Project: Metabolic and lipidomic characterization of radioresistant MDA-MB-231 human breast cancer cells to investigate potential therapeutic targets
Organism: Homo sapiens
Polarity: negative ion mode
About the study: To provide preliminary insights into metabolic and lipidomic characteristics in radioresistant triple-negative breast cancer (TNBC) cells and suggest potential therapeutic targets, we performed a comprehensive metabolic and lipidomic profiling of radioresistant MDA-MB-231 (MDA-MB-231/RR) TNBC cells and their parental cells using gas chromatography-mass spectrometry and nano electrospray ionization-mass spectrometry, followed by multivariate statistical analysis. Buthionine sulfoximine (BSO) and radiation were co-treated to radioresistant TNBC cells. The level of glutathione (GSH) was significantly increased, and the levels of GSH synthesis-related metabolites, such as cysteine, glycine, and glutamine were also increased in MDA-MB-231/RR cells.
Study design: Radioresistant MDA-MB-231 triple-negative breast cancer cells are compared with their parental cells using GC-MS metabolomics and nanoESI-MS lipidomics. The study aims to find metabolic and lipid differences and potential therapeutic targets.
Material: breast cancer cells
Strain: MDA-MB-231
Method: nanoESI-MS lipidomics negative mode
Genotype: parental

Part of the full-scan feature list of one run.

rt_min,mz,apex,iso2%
0.19,615.7,3.7e3,-
0.19,861.6,3.7e3,-
0.19,507.1,2.7e3,-
0.20,783.8,3.9e3,-
0.20,748.7,3.8e3,-
0.20,533.8,2.5e3,-
0.20,777.5,2.3e3,-
0.20,1040.0,1.9e3,-
0.20,511.1,4.6e3,-
0.20,809.6,3.3e3,-
0.20,864.6,3.1e3,-
0.20,1088.1,1.9e3,-
0.20,539.4,4.3e3,-
0.20,550.3,3.4e3,-
0.20,596.9,3.1e3,-
0.20,569.4,2.8e3,-
0.20,805.2,1.9e3,-
0.20,716.5,1.9e3,-
0.20,606.0,2.4e3,-
0.21,633.1,2.9e3,-
0.21,889.6,2.9e3,-
0.21,600.7,2.2e3,-
0.21,911.6,2.0e3,-
0.21,837.7,1.9e3,-
0.21,886.6,4.3e3,-
0.21,537.9,3.9e3,-
0.21,833.6,3.3e3,-
0.21,580.2,3.1e3,-
0.21,623.4,2.1e3,-
0.21,792.4,2.1e3,-
0.21,1088.5,1.9e3,-
0.21,813.6,1.9e3,-
0.21,553.2,1.9e3,-
0.21,787.6,5.0e3,-
0.21,759.5,3.0e3,-
0.21,1063.7,2.1e3,-
0.21,831.9,2.0e3,-
0.21,580.8,2.0e3,-
0.22,789.5,3.8e3,-
0.22,507.0,2.1e3,-
